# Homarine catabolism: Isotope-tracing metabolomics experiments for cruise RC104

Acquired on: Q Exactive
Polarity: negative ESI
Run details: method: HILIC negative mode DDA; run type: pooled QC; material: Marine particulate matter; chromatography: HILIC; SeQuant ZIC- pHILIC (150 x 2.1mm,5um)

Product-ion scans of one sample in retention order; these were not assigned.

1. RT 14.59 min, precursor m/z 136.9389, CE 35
                  m/z    Relative intensity
-------------------------------------------
             136.9390                   100

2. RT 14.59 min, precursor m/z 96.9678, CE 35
                  m/z    Relative intensity
-------------------------------------------
              79.9561                   100

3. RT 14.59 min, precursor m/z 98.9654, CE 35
                  m/z    Relative intensity
-------------------------------------------
              81.9519                    24
              98.9628                   100

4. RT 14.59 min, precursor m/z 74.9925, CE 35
                  m/z    Relative intensity
-------------------------------------------
              59.9661                     1
              74.9925                   100

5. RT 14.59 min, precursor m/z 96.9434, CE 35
                  m/z    Relative intensity
-------------------------------------------
              79.9561                   100

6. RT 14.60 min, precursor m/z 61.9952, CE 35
                  m/z    Relative intensity
-------------------------------------------
              61.9872                   100
              61.9952                    30

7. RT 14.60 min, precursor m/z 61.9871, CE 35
                  m/z    Relative intensity
-------------------------------------------
              61.9871                   100
              61.9952                    31

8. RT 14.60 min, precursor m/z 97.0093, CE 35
                  m/z    Relative intensity
-------------------------------------------
              79.9561                   100

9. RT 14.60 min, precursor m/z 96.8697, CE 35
                  m/z    Relative intensity
-------------------------------------------
              79.9561                   100

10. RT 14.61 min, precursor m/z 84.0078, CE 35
                  m/z    Relative intensity
-------------------------------------------
              57.0333                   100
              62.0507                    60

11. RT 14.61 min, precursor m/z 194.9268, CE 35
                  m/z    Relative intensity
-------------------------------------------
              96.9588                   100

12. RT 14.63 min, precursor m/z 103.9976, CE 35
                  m/z    Relative intensity
-------------------------------------------
              51.8722                    12
              59.4353                    12
              59.8669                    12
              60.0079                   100
              61.6051                    13
              61.6370                    14
              64.2103                    14
              67.7286                    15
              69.0258                    12
              69.6729                    13
              72.8320                    12
              90.4651                    13
              95.5394                    14

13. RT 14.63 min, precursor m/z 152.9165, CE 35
                  m/z    Relative intensity
-------------------------------------------
             152.9165                   100

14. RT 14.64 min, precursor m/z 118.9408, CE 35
                  m/z    Relative intensity
-------------------------------------------
              95.9510                    28
             118.9409                   100

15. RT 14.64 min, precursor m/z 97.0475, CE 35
                  m/z    Relative intensity
-------------------------------------------
              79.9561                   100

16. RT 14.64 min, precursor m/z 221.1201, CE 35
                  m/z    Relative intensity
-------------------------------------------
              96.9591                     5
              98.9546                    18
              98.9632                     3
             136.9390                     7
             138.9364                   100
             140.9324                    71
             140.9404                    13

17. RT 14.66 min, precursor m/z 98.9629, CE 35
                  m/z    Relative intensity
-------------------------------------------
              81.9519                    20
              98.9629                   100

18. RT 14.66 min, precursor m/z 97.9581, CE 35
                  m/z    Relative intensity
-------------------------------------------
              80.9555                     4
              80.9603                     1
              81.9520                     1
              97.9583                   100

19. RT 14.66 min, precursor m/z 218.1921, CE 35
                  m/z    Relative intensity
-------------------------------------------
              96.9589                    16
              97.9583                     4
              98.9547                    10
             136.9391                    26
             137.9398                   100
             138.9363                    58

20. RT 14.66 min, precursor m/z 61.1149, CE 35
                  m/z    Relative intensity
-------------------------------------------
              60.9919                   100

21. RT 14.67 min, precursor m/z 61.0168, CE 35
                  m/z    Relative intensity
-------------------------------------------
              60.9918                   100

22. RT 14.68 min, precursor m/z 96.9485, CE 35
                  m/z    Relative intensity
-------------------------------------------
              79.9561                   100

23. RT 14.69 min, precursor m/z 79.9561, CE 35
                  m/z    Relative intensity
-------------------------------------------
              79.9561                   100

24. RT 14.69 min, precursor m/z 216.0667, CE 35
                  m/z    Relative intensity
-------------------------------------------
              96.9589                    56
             136.9390                   100

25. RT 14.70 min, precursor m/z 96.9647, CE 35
                  m/z    Relative intensity
-------------------------------------------
              79.9561                   100

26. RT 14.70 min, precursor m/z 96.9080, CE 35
                  m/z    Relative intensity
-------------------------------------------
              79.9561                   100

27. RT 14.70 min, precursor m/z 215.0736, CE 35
                  m/z    Relative intensity
-------------------------------------------
              65.9570                    11
              66.9648                    21
              92.0494                     3
              93.0526                     4
             138.0385                     3
             139.0419                     2
             142.9964                     3
             143.9997                     5
             144.0080                     4
             147.0998                     8
             149.1154                    11
             158.0075                     1
             159.0107                     2
             215.0735                   100

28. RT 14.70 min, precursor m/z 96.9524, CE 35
                  m/z    Relative intensity
-------------------------------------------
              79.9561                   100

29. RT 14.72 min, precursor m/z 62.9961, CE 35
                  m/z    Relative intensity
-------------------------------------------
              62.9961                   100

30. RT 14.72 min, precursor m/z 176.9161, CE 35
                  m/z    Relative intensity
-------------------------------------------
              96.9588                   100
             176.9162                     4
